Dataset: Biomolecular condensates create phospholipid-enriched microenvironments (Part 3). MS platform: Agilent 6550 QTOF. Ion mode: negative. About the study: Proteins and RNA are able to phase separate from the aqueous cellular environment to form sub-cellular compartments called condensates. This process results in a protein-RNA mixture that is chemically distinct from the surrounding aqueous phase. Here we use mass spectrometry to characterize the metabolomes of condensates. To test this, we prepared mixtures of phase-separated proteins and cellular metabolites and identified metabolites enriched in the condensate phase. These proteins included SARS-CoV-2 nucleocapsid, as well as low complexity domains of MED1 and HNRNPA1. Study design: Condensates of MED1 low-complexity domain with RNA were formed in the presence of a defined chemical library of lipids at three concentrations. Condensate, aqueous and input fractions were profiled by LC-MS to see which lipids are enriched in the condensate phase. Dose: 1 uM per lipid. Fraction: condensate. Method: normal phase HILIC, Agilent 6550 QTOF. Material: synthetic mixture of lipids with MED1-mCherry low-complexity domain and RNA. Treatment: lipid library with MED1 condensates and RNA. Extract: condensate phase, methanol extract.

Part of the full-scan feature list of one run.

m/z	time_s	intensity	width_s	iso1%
276.038	537	7.6e3	8	-
139.999	537	7.4e3	23	-
385.012	537	7.2e3	6	-
113.926	537	6.9e3	8	-
365.013	537	6.5e3	19	-
974.433	538	1.4e4	7	-
259.005	538	1.2e4	22	-
370.016	538	1.1e4	5	-
229.951	538	1.1e4	18	-
976.430	538	1.0e4	5	-
273.090	538	9.5e3	18	-
196.031	538	9.3e3	8	-
135.971	538	9.0e3	24	-
294.091	538	8.6e3	26	-
243.097	538	8.6e3	8	-
224.022	538	8.5e3	25	-
934.501	538	7.9e3	5	-
191.037	538	7.0e3	10	-
115.004	538	7.0e3	17	-
485.015	538	6.8e3	25	-
242.112	538	6.6e3	16	-
397.014	538	6.3e3	5	-
118.051	539	2.9e4	10	-
325.182	539	2.3e4	86	-
267.015	539	1.5e4	25	-
210.006	539	1.4e4	15	-
435.082	539	1.4e4	22	-
573.696	539	1.3e4	5	-
418.075	539	1.2e4	26	-
574.696	539	9.1e3	4	-
363.014	539	9.1e3	23	-
170.012	539	8.5e3	23	-
298.027	539	8.2e3	13	-
304.025	539	7.9e3	7	-
158.941	539	7.9e3	17	-
372.867	539	7.6e3	5	-
197.020	539	7.0e3	25	-
481.021	539	7.0e3	14	-
379.005	539	6.8e3	11	-
517.030	539	6.6e3	15	-
346.019	539	6.3e3	8	-
266.931	540	2.2e4	21	-
374.984	540	1.6e4	10	-
376.988	540	1.4e4	8	-
616.058	540	1.3e4	63	-
273.073	540	1.1e4	18	-
418.030	540	9.7e3	17	-
191.005	540	9.6e3	12	-
306.008	540	9.5e3	7	-
409.001	540	9.0e3	20	-
297.158	540	8.0e3	6	-
213.957	540	8.0e3	5	-
430.835	540	7.9e3	5	-
299.009	540	7.3e3	11	-
366.019	540	7.1e3	10	-
378.013	540	6.9e3	6	-
617.049	540	6.8e3	16	-
265.008	540	6.5e3	15	-
364.020	540	6.4e3	6	-
145.042	541	3.8e4	23	-
352.061	541	2.8e4	6	-
185.056	541	2.6e4	17	-
253.002	541	2.3e4	27	-
342.016	541	2.2e4	12	-
306.962	541	1.9e4	24	-
176.997	541	1.6e4	14	-
339.196	541	1.2e4	33	-
238.984	541	1.1e4	41	-
548.945	541	1.0e4	5	-
401.030	541	1.0e4	6	-
329.020	541	9.0e3	9	-
284.941	541	9.0e3	18	-
376.025	541	9.0e3	22	-
187.998	541	8.0e3	6	-
286.000	541	7.1e3	8	-
97.960	542	2.1e4	20	-
367.012	542	1.8e4	25	-
358.006	542	1.8e4	8	-
438.015	542	1.7e4	17	-
359.005	542	1.4e4	29	-
282.030	542	1.0e4	26	-
323.071	542	1.0e4	17	-
141.067	542	9.8e3	15	-
215.060	542	9.4e3	5	-
321.002	542	8.5e3	16	-
114.932	542	7.7e3	21	-
208.022	542	7.4e3	20	-
187.024	542	6.8e3	11	-
314.020	542	6.6e3	9	-
448.026	542	6.5e3	12	-
308.012	542	6.4e3	4	-
523.015	542	6.4e3	12	-
175.995	543	1.4e4	16	-
302.999	543	1.4e4	31	-
156.928	543	1.4e4	19	-
333.029	543	1.2e4	12	-
225.011	543	1.2e4	25	-
166.016	543	9.9e3	15	-
990.421	543	9.3e3	7	-
439.018	543	8.1e3	16	-
443.012	543	7.3e3	13	-
435.010	543	7.1e3	7	-
254.911	544	4.4e4	20	-
484.716	544	3.4e4	11	47
968.439	544	2.2e4	10	54
570.698	544	1.4e4	12	67
420.007	544	1.3e4	13	-
703.010	544	1.2e4	8	-
441.009	544	8.9e3	51	-
705.013	544	8.4e3	7	-
209.013	544	8.1e3	11	-
307.006	544	8.0e3	8	-
329.016	544	7.9e3	12	-
399.015	544	7.4e3	26	-
253.914	544	3.4e4	20	-
467.014	544	2.0e4	9	-
323.524	544	1.8e4	20	-
370.000	544	1.8e4	10	-
449.018	544	1.6e4	19	43
708.085	544	1.4e4	68	52
370.057	544	1.2e4	19	-
205.033	544	1.2e4	12	-
283.012	544	9.8e3	24	-
207.005	544	9.2e3	27	-
634.063	544	7.9e3	19	-
468.023	544	7.7e3	14	-
257.006	544	7.2e3	8	-
205.030	546	1.3e4	13	-
196.904	546	1.2e4	20	-
294.982	546	1.0e4	12	-
393.016	546	9.6e3	20	-
289.003	546	7.5e3	10	-
707.015	546	7.0e3	9	-
297.009	546	7.0e3	15	-
173.958	547	2.6e4	72	-
195.906	547	2.3e4	23	-
641.085	547	2.0e4	9	-
699.009	547	2.0e4	9	46
464.980	547	1.7e4	10	-
317.033	547	1.7e4	21	-
330.893	547	1.6e4	16	-
302.009	547	1.3e4	16	-
640.087	547	1.2e4	8	-
346.008	547	9.0e3	9	-
375.014	547	8.8e3	13	-
273.012	547	7.6e3	7	-
330.022	547	7.4e3	17	-
215.679	547	7.3e3	9	-
457.017	547	7.1e3	19	-
453.009	547	6.7e3	16	-
716.997	548	2.5e4	11	49
296.922	548	9.1e3	13	-
720.998	548	8.8e3	7	-
314.927	548	8.7e3	9	-
356.894	548	7.2e3	6	-
429.016	548	7.2e3	16	-
493.009	548	6.3e3	9	-
755.055	548	6.3e3	5	-
513.022	548	5.9e3	9	-
351.049	549	3.9e4	18	-
370.983	549	3.9e4	14	-
358.013	549	1.1e4	6	-
202.946	549	8.7e3	17	-
421.013	549	7.9e3	19	-
258.015	549	7.0e3	8	-
505.016	549	7.0e3	24	-
667.123	549	6.5e3	4	-
186.974	549	3.5e4	89	-
369.060	549	3.3e4	20	-
392.016	549	1.5e4	17	-
331.070	549	1.3e4	7	-
229.036	549	1.3e4	7	-
374.897	549	1.3e4	18	-
215.347	549	1.2e4	18	-
401.030	549	1.2e4	7	-
358.054	549	1.1e4	18	-
413.021	549	1.1e4	16	-
892.960	549	9.7e3	10	-
546.955	549	8.8e3	9	-
269.002	549	8.7e3	23	-
426.996	549	8.7e3	10	-
181.026	549	7.6e3	14	-
339.012	549	7.3e3	25	-
301.012	549	7.1e3	8	-
523.006	549	6.5e3	10	-
495.022	549	6.2e3	5	-
248.080	550	2.3e4	20	-
289.889	550	1.2e4	18	-
304.077	550	1.1e4	12	-
285.998	550	1.0e4	9	-
290.888	550	9.6e3	15	-
304.015	550	8.9e3	9	-
451.009	550	8.2e3	16	-
297.160	550	8.2e3	13	-
632.070	550	7.8e3	11	-
378.017	550	7.3e3	9	-
182.016	550	7.0e3	23	-
524.047	550	6.6e3	12	-
41.998	550	6.2e3	9	-
154.949	551	3.1e4	87	-
